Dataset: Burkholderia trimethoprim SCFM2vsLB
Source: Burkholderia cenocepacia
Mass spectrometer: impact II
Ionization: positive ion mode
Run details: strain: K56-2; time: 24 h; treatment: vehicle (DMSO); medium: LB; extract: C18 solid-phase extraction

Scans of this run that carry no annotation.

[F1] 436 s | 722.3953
(70.065,0.099) (171.113,0.118) (199.108,0.174) (211.143,0.038) (229.154,0.121) (298.176,0.264) (344.182,0.097) (397.244,0.162) (722.394,1.000)

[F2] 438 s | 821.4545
(70.065,0.044) (86.097,0.023) (183.147,0.026) (200.138,0.214) (228.134,0.074) (244.128,0.088) (263.139,0.133) (360.191,0.625) (365.217,0.068) (457.207,0.068) (707.389,0.209) (793.421,0.060) (821.451,1.000)

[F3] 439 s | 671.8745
(70.065,0.166) (169.133,0.452) (197.128,0.603) (199.145,0.027) (229.153,0.080) (296.197,0.389) (344.179,0.068) (395.263,0.050) (671.870,1.000)

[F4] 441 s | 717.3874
(70.065,0.177) (169.133,0.148) (245.113,1.000) (310.140,0.080) (342.182,0.076) (355.162,0.036) (381.214,0.148) (409.209,0.252) (455.266,0.077) (508.277,0.170) (583.323,0.171) (607.344,0.258) (717.385,0.333)

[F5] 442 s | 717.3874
(70.065,0.178) (120.081,0.037) (169.134,0.182) (197.128,0.056) (229.154,0.169) (245.114,1.000) (292.131,0.048) (310.140,0.110) (342.183,0.078) (381.213,0.141) (409.208,0.235) (455.267,0.067) (508.278,0.160) (583.326,0.129) (607.346,0.218) (717.385,0.337)

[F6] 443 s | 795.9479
(70.065,0.135) (101.072,0.044) (155.081,0.073) (215.139,1.000) (230.114,0.116) (316.187,0.118) (739.415,0.160) (795.946,0.625)

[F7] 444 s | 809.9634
(70.065,0.028) (200.140,0.031) (263.139,0.210) (360.191,1.000) (459.260,0.038)

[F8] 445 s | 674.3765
(70.065,0.218) (110.071,0.136) (183.149,0.196) (211.144,0.193) (217.133,0.132) (229.154,0.224) (233.128,0.126) (261.123,0.193) (326.208,0.055) (344.181,0.152) (672.375,0.087) (674.376,1.000)

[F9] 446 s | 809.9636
(70.065,0.029) (200.139,0.035) (228.134,0.024) (263.139,0.213) (360.191,1.000) (459.259,0.035) (638.350,0.022)

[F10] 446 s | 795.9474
(70.065,0.172) (155.081,0.073) (211.144,0.054) (215.139,1.000) (230.113,0.114) (245.114,0.078) (316.186,0.108) (326.209,0.079) (739.414,0.155) (795.946,0.668)

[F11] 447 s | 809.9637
(70.065,0.030) (200.140,0.046) (228.134,0.028) (263.139,0.220) (360.191,1.000) (459.262,0.035)

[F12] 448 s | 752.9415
(70.065,0.089) (126.055,0.025) (183.149,0.030) (211.145,0.028) (229.154,0.072) (263.139,0.316) (360.192,1.000) (459.262,0.042)

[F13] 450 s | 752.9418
(70.065,0.063) (195.113,0.023) (211.144,0.030) (229.154,0.062) (263.139,0.261) (360.192,1.000) (459.262,0.034) (752.940,0.185)

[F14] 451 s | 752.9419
(70.065,0.085) (211.145,0.041) (229.154,0.075) (263.139,0.292) (360.193,1.000) (752.942,0.199)

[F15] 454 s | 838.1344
(70.066,0.072) (101.071,0.042) (197.129,0.023) (226.120,0.053) (245.114,1.000) (342.181,0.058) (355.161,0.030) (422.242,0.022) (453.245,0.070) (583.327,0.096) (653.360,0.081) (827.432,0.081) (838.134,0.499)

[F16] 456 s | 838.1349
(70.065,0.057) (86.096,0.030) (148.060,0.030) (197.128,0.031) (226.118,0.033) (229.154,0.048) (245.113,1.000) (342.180,0.086) (453.243,0.065) (583.323,0.095) (653.360,0.099) (827.428,0.056) (838.131,0.508)

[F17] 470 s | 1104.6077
(200.139,0.055) (228.134,0.052) (344.180,0.314) (472.240,0.027) (583.324,0.023) (926.492,0.025) (991.043,0.253) (1093.615,0.078) (1104.607,1.000)

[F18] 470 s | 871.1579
(70.065,0.065) (169.133,0.040) (199.106,0.061) (227.102,0.201) (229.119,0.051) (245.114,0.056) (340.159,0.082) (344.181,0.796) (453.245,0.102) (583.321,0.159) (653.360,0.128) (871.156,1.000)

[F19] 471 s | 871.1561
(70.065,0.047) (101.071,0.041) (199.107,0.095) (227.102,0.244) (229.117,0.053) (230.113,0.043) (296.196,0.054) (340.160,0.105) (344.181,0.925) (425.250,0.030) (453.246,0.109) (472.292,0.039) (583.321,0.154) (653.359,0.173) (842.981,0.062) (871.155,1.000)

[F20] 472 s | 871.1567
(70.065,0.066) (199.107,0.077) (227.103,0.269) (229.118,0.065) (296.197,0.053) (326.170,0.040) (340.161,0.100) (344.181,0.946) (453.246,0.117) (455.264,0.082) (472.289,0.034) (583.322,0.169) (638.348,0.043) (653.361,0.165) (871.155,1.000)

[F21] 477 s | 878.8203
(70.065,0.120) (197.128,0.095) (227.102,0.286) (245.113,0.210) (296.195,0.112) (344.181,1.000) (453.245,0.197) (653.359,0.103)

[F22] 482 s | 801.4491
(70.064,0.055) (229.154,0.071) (263.139,0.218) (360.191,1.000) (696.397,0.078) (799.440,0.085) (801.446,0.214)

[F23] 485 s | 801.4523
(70.065,0.084) (197.130,0.044) (263.139,0.259) (360.191,1.000) (801.450,0.184)

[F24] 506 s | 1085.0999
(227.103,0.088) (344.182,0.663) (472.238,0.048) (583.323,0.101) (926.500,0.167) (1032.606,0.074) (1085.104,1.000)

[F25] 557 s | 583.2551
(251.118,0.107) (280.144,0.148) (304.119,0.254) (306.161,0.050) (319.129,0.092) (343.129,0.072) (374.149,0.054) (402.181,0.136) (583.254,1.000)

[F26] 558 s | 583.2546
(251.118,0.069) (280.144,0.102) (304.118,0.144) (319.129,0.072) (343.128,0.067) (356.176,0.024) (402.181,0.145) (568.232,0.043) (583.254,1.000)

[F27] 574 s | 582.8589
(251.118,0.102) (343.128,0.259) (395.233,1.000) (404.238,0.416)

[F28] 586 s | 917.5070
(86.096,0.137) (232.140,0.157) (345.224,0.070) (917.507,1.000)

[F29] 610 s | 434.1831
(119.085,1.000) (124.991,0.094) (135.080,0.245) (144.026,0.150) (160.046,0.037) (166.038,0.134) (175.045,0.054) (185.012,0.152) (233.075,0.055) (300.112,0.314) (367.147,0.368) (415.211,0.117) (434.185,0.168)

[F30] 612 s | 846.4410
(119.085,0.508) (135.080,0.173) (147.065,0.027) (233.075,0.062) (281.137,0.055) (300.112,0.086) (415.211,0.305) (432.236,0.133) (434.184,0.068) (437.192,1.000) (641.285,0.037)
